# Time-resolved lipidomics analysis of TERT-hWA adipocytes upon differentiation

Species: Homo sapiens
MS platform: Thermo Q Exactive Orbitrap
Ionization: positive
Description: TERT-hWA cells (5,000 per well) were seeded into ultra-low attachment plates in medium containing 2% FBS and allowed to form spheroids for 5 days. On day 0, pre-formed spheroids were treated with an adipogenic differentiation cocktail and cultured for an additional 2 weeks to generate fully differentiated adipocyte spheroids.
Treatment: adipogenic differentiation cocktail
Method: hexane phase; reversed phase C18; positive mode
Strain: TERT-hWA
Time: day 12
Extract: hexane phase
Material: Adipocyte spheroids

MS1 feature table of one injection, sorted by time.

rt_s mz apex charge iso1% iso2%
14 610.1852 9.7e3 - - -
14 336.1288 8.4e3 - - -
25 267.2320 9.4e3 - - -
27 253.1437 9.7e3 - - -
27 688.5219 9.6e3 - - -
27 453.3419 9.4e3 - - -
27 453.8613 9.1e3 - - -
30 257.1906 1.1e4 - - -
30 628.7850 1.0e4 - - -
30 361.3150 8.6e3 - - -
30 271.1158 8.4e3 - - -
33 289.9259 1.0e4 - - -
35 540.8162 1.1e4 - - -
35 360.2385 1.1e4 - - -
35 500.8248 1.0e4 - - -
46 352.8978 3.4e5 - - -
46 420.8855 2.3e5 - - -
46 488.8729 1.8e5 - - -
46 556.8608 1.7e5 - - -
46 410.8570 1.6e5 - - -
46 340.2131 1.4e5 - - -
46 257.2225 1.4e5 - - -
46 383.2045 1.3e5 - - -
46 566.8894 1.3e5 - - -
46 478.8445 1.1e5 - - -
46 457.2775 8.8e4 - - -
46 344.8660 8.6e4 - - -
46 422.8826 8.2e4 - - -
46 251.1646 5.3e4 - - -
49 430.9144 2.9e5 - - -
49 400.2546 2.5e5 - - -
49 266.1600 2.3e5 - - -
49 416.2858 2.2e5 - - -
49 270.9780 2.2e5 - - -
49 294.9393 2.2e5 - - -
49 310.2044 2.2e5 - - -
49 474.2916 2.2e5 - - -
49 296.1894 1.8e5 - - -
49 460.3117 1.7e5 - - -
49 504.3380 9.1e4 - - -
49 259.1521 8.3e4 - - -
49 257.1367 8.1e4 - - -
49 408.9198 5.5e4 - - -
49 272.9447 5.4e4 - - -
51 285.1676 3.9e5 - - -
51 292.2122 3.9e5 - - -
51 309.2274 2.8e5 - - -
51 267.1563 2.7e5 - - -
51 290.2330 2.5e5 - - -
51 296.2072 2.1e5 - - -
51 255.1576 2.1e5 - - -
51 370.2441 2.1e5 - - -
51 252.1810 2.0e5 - - -
51 356.1917 1.9e5 - - -
51 399.2508 1.8e5 - - -
51 348.1420 1.8e5 - - -
51 260.1861 1.7e5 - - -
51 326.2530 1.7e5 - - -
51 280.2123 1.6e5 - - -
51 296.1702 1.5e5 - - -
51 295.2120 1.3e5 - - -
51 288.2174 1.2e5 - - -
51 318.2278 1.1e5 - - -
51 324.2382 1.0e5 - - -
51 269.1375 9.7e4 - - -
51 340.2334 9.3e4 - - -
51 260.1497 9.0e4 - - -
51 288.1808 6.8e4 - - -
51 276.1809 6.1e4 - - -
51 327.1788 5.8e4 - - -
51 398.2547 5.5e4 - - -
51 282.2077 5.3e4 - - -
51 276.2172 5.2e4 - - -
51 268.1396 4.3e4 - - -
51 272.1493 4.1e4 - - -
54 277.1287 3.5e5 - - -
54 299.1106 2.3e5 - - -
54 278.1603 2.2e5 - - -
54 384.2961 2.2e5 - - -
54 300.1419 1.7e5 - - -
54 302.1596 1.7e5 - - -
54 310.2228 1.5e5 - - -
54 293.1964 1.4e5 - - -
54 294.1552 1.3e5 - - -
54 272.2223 1.1e5 - - -
54 368.2634 9.7e4 - - -
54 274.2016 9.6e4 - - -
54 443.2336 8.8e4 - - -
54 350.2540 7.8e4 - - -
54 324.2024 6.9e4 - - -
54 295.2277 6.8e4 - - -
54 338.2538 6.7e4 - - -
54 354.2487 5.9e4 - - -
54 280.1756 5.4e4 - - -
57 308.1708 2.9e5 - - -
57 400.3063 1.8e5 - - -
57 330.1915 1.7e5 - - -
57 290.1966 9.2e4 - - -
57 294.2282 6.3e4 - - -
57 292.1759 6.1e4 - - -
